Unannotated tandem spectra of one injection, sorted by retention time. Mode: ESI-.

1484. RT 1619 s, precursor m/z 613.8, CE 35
[595.6] 1000, [568.3] 645, [569.8] 535, [567.2] 269, [591.2] 263, [596.7] 251, [546.0] 238, [590.3] 218, [570.6] 189, [580.6] 85, [495.7] 74, [599.7] 74, [586.8] 62, [523.9] 44

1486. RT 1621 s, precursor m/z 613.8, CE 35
[567.8] 1000, [595.9] 665, [590.8] 418, [613.8] 358, [548.8] 339, [544.4] 316, [583.0] 203, [564.3] 193, [560.6] 182, [590.2] 157, [579.5] 142, [551.6] 71

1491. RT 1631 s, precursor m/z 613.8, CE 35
[567.8] 1000, [613.7] 676, [576.9] 641, [566.9] 565, [605.5] 430, [501.6] 367, [450.0] 353, [595.2] 320, [568.8] 302

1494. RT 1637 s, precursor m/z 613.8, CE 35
[581.7] 1000, [585.0] 906, [562.6] 874, [598.3] 825, [577.7] 749, [604.4] 688, [570.8] 577, [537.0] 570, [582.3] 516, [467.9] 480, [570.1] 480, [561.3] 417, [526.1] 317, [420.8] 249, [424.3] 245, [539.1] 223, [595.7] 188, [567.6] 186, [566.1] 175, [573.5] 152, [589.7] 120

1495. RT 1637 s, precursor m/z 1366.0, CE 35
[1156.1] 1000, [1365.6] 741, [1205.6] 353

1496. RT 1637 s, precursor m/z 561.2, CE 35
[551.5] 1000, [514.8] 798, [542.7] 535, [433.0] 260, [543.8] 236, [426.1] 199, [517.1] 158, [518.9] 135, [552.8] 122, [516.0] 103, [499.9] 37

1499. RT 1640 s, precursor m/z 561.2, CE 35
[533.5] 1000, [516.0] 811, [531.0] 647, [514.6] 591, [550.7] 410, [558.8] 396, [513.8] 387, [538.2] 375, [452.0] 336, [443.4] 209, [477.9] 206, [477.0] 170, [542.6] 150, [543.2] 134, [516.8] 130

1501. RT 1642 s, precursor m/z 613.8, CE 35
[544.8] 1000, [576.3] 849, [541.4] 536, [539.8] 472, [566.8] 444, [585.9] 328, [595.1] 296, [569.9] 236, [497.4] 226, [528.9] 226, [440.1] 196, [479.0] 190, [406.0] 188, [590.3] 167, [568.3] 163

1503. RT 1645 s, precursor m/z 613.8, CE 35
[567.7] 1000, [585.7] 519, [385.6] 383, [595.9] 242, [568.7] 161, [555.2] 148, [523.1] 117, [551.7] 117, [604.3] 84, [613.5] 67

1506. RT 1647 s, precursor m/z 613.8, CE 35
[567.9] 1000, [568.9] 807, [595.9] 468, [529.8] 355, [591.3] 346, [532.2] 293, [521.9] 236, [554.5] 165, [573.7] 98

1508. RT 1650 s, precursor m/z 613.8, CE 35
[590.3] 1000, [595.7] 826, [581.3] 796, [561.0] 654, [568.0] 403, [385.3] 359, [584.2] 330, [595.0] 318, [578.0] 283, [604.8] 270, [547.4] 252, [569.0] 198, [514.1] 156, [277.2] 123, [541.0] 117, [378.1] 96, [511.6] 93

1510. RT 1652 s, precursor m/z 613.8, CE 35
[604.7] 1000, [591.1] 693, [595.3] 584, [596.9] 487, [573.8] 412, [566.7] 238, [538.7] 97, [545.9] 97, [589.8] 72

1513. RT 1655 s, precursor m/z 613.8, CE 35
[567.9] 1000, [591.5] 466, [605.3] 466, [581.2] 296, [596.0] 264, [378.0] 224, [481.7] 224, [567.2] 200, [583.0] 196, [552.0] 191, [556.6] 183, [357.1] 140, [570.5] 138, [604.0] 119, [545.2] 81

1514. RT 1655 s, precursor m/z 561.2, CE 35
[515.7] 1000, [514.9] 811, [518.0] 574, [539.1] 552, [538.1] 534, [531.5] 500, [561.1] 368, [529.9] 320, [542.9] 315, [551.8] 313, [543.9] 250, [472.0] 231, [514.1] 202, [499.8] 179, [503.1] 153, [486.6] 148, [492.9] 59

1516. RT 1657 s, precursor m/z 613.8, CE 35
[512.0] 1000, [596.1] 758, [568.1] 720, [567.5] 586, [595.0] 486, [581.9] 403, [599.6] 340, [598.1] 305, [581.1] 267, [584.3] 145, [523.6] 145, [525.8] 127

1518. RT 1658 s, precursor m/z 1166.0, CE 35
[1006.1] 1000, [1124.1] 44

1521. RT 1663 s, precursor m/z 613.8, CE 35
[595.8] 1000, [603.8] 341, [594.9] 174, [599.5] 133, [415.1] 107, [567.9] 93, [596.8] 93, [531.8] 90, [590.2] 82, [421.2] 61, [605.3] 47, [566.8] 39, [569.1] 36

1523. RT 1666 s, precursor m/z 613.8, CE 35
[556.0] 1000, [595.3] 761, [591.7] 340, [569.8] 210, [590.7] 203, [582.0] 174, [567.7] 170, [570.4] 124, [587.4] 111, [596.1] 105, [596.9] 94, [520.0] 71

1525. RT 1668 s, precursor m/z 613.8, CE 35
[567.8] 1000, [591.3] 740, [604.4] 431, [569.3] 304, [596.0] 278, [589.8] 175, [546.2] 168, [585.8] 158, [468.1] 101, [305.1] 93, [596.9] 93, [521.7] 76

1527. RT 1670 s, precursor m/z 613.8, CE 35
[596.5] 1000, [497.8] 917, [567.7] 614, [595.7] 607, [590.2] 512, [604.3] 387, [613.7] 356, [518.2] 246, [604.9] 223, [569.1] 184, [567.0] 179, [540.1] 179, [591.7] 87, [552.2] 52

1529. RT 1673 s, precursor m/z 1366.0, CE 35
[1205.6] 1000, [1105.9] 406

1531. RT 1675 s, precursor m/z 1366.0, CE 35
[1205.8] 1000

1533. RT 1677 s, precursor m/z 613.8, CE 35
[569.9] 1000, [583.4] 403, [568.1] 187, [606.2] 149

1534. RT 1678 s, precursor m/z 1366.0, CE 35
[1353.2] 1000

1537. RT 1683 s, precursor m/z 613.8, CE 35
[567.8] 1000, [604.9] 640, [467.1] 560, [595.1] 483, [602.2] 433, [556.8] 416, [590.4] 409, [575.9] 203, [585.8] 201, [525.6] 143, [546.0] 105, [589.7] 86, [591.3] 77

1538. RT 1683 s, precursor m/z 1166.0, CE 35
[1006.1] 1000, [1146.9] 262, [1165.8] 224, [1132.7] 199, [694.2] 160, [906.3] 146, [1108.2] 94

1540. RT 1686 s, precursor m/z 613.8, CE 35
[604.9] 1000, [561.9] 913, [595.7] 825, [590.6] 676, [567.8] 654, [604.2] 522, [570.4] 511, [581.6] 367, [613.8] 341, [545.7] 314, [468.8] 240, [594.4] 223, [489.1] 208, [551.1] 156, [551.9] 137, [191.6] 109

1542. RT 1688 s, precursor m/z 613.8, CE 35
[604.7] 1000, [577.5] 685, [591.0] 583, [587.8] 577, [594.9] 303, [598.9] 290, [526.1] 283, [582.5] 259, [569.7] 214, [545.8] 210, [312.9] 165, [529.9] 122

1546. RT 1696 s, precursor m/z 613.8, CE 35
[596.2] 1000, [590.5] 907, [568.1] 527, [567.5] 364, [528.8] 348, [569.9] 331, [604.8] 259, [180.3] 241, [510.5] 183, [554.9] 173, [549.3] 122, [581.1] 113, [583.8] 102

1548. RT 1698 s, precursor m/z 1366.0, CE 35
[1365.6] 1000, [1190.6] 432

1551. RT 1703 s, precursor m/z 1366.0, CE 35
[1206.1] 1000, [1297.4] 869

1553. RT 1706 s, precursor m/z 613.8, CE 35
[568.1] 1000, [528.2] 594, [549.5] 589, [595.3] 343, [596.3] 270, [582.0] 254, [514.3] 220, [591.1] 205, [554.0] 204, [614.1] 150, [530.0] 132, [576.8] 123, [479.7] 122, [585.9] 66

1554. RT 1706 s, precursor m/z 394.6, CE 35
[347.7] 1000, [377.2] 429, [349.5] 392, [238.1] 324, [351.1] 286, [318.9] 273, [279.0] 223, [325.7] 206, [325.0] 206, [276.8] 185, [365.3] 154, [250.7] 124, [311.1] 81, [301.4] 73

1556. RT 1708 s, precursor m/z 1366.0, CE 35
[1206.2] 1000, [1281.5] 338

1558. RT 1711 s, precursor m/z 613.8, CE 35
[604.2] 1000, [596.8] 736, [591.9] 608, [567.6] 539, [540.0] 533, [321.7] 439, [581.4] 398, [589.8] 385, [598.9] 279, [610.6] 254, [452.1] 248, [568.8] 227, [527.9] 176, [584.3] 148

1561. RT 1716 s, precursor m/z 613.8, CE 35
[596.0] 1000, [569.7] 734, [566.8] 690, [604.6] 567, [567.9] 517, [523.2] 377, [590.6] 325, [518.1] 170, [440.9] 158, [582.0] 119, [593.3] 107, [522.1] 90, [231.2] 89

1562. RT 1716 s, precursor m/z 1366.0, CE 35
[1106.3] 1000, [1205.7] 531

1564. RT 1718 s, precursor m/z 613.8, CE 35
[567.7] 1000, [590.2] 917, [605.2] 839, [596.8] 637, [568.8] 564, [583.9] 422, [604.2] 321, [519.1] 305, [569.8] 304, [606.1] 230, [427.0] 195

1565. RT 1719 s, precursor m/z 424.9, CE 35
[401.7] 1000, [379.2] 438, [407.0] 428, [351.1] 322, [381.2] 236, [378.2] 199, [340.2] 172, [263.0] 153, [278.9] 150, [409.3] 132

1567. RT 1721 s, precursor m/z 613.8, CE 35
[595.9] 1000, [566.9] 689, [569.1] 668, [590.4] 625, [466.7] 451, [567.8] 413, [570.0] 246, [467.7] 197, [560.5] 144

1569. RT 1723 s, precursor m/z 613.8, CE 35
[582.3] 1000, [567.2] 817, [522.5] 767, [604.0] 683, [543.1] 628, [608.6] 480, [586.0] 477, [581.4] 463, [528.8] 342, [551.6] 325, [568.2] 281, [558.7] 270, [599.7] 229, [311.8] 206, [595.7] 205, [480.0] 181

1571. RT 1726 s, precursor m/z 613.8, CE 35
[521.9] 1000, [557.7] 890, [595.8] 857, [567.9] 697, [596.8] 626, [592.6] 621, [234.2] 222, [528.8] 165

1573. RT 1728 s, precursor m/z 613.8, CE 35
[605.6] 1000, [590.7] 339, [552.8] 231, [613.8] 189, [522.3] 129, [568.3] 121, [518.1] 88, [604.7] 78, [569.9] 78, [538.3] 47, [524.7] 47, [596.0] 43, [598.5] 43

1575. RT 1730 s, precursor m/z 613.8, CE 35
[605.3] 1000, [604.6] 890, [596.1] 771, [590.4] 642, [555.9] 599, [591.5] 537, [592.4] 247, [467.4] 247, [567.6] 114, [578.1] 82, [583.3] 76, [555.0] 59, [576.6] 37

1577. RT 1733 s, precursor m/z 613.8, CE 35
[590.4] 1000, [567.7] 954, [566.8] 769, [573.4] 534, [595.9] 522, [541.6] 355, [482.9] 314, [463.8] 271, [471.8] 202, [576.0] 185, [568.4] 181, [566.0] 151, [586.7] 135, [554.7] 100, [586.1] 98

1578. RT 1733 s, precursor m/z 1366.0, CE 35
[1145.4] 1000

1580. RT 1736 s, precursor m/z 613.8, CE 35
[568.1] 1000, [591.8] 256, [596.8] 245, [551.7] 239, [582.0] 222, [559.6] 183, [604.3] 173, [595.9] 169, [497.5] 99, [613.7] 82, [571.9] 77, [545.0] 66, [477.5] 61, [322.1] 56, [398.1] 51

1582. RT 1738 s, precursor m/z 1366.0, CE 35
[1348.6] 1000

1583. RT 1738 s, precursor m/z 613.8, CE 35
[604.4] 1000, [590.3] 728, [595.4] 658, [537.8] 465, [532.0] 455, [567.5] 450, [525.1] 265, [523.4] 216, [556.1] 175, [545.2] 162, [513.4] 100, [552.9] 98

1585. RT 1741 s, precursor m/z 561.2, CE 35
[542.3] 1000, [492.7] 479, [551.9] 401, [560.8] 388, [497.2] 296

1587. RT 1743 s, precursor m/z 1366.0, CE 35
[1297.3] 1000

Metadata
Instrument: LTQ-FT (Thermo Fisher Scientific)
Sample: blank injection
Dataset: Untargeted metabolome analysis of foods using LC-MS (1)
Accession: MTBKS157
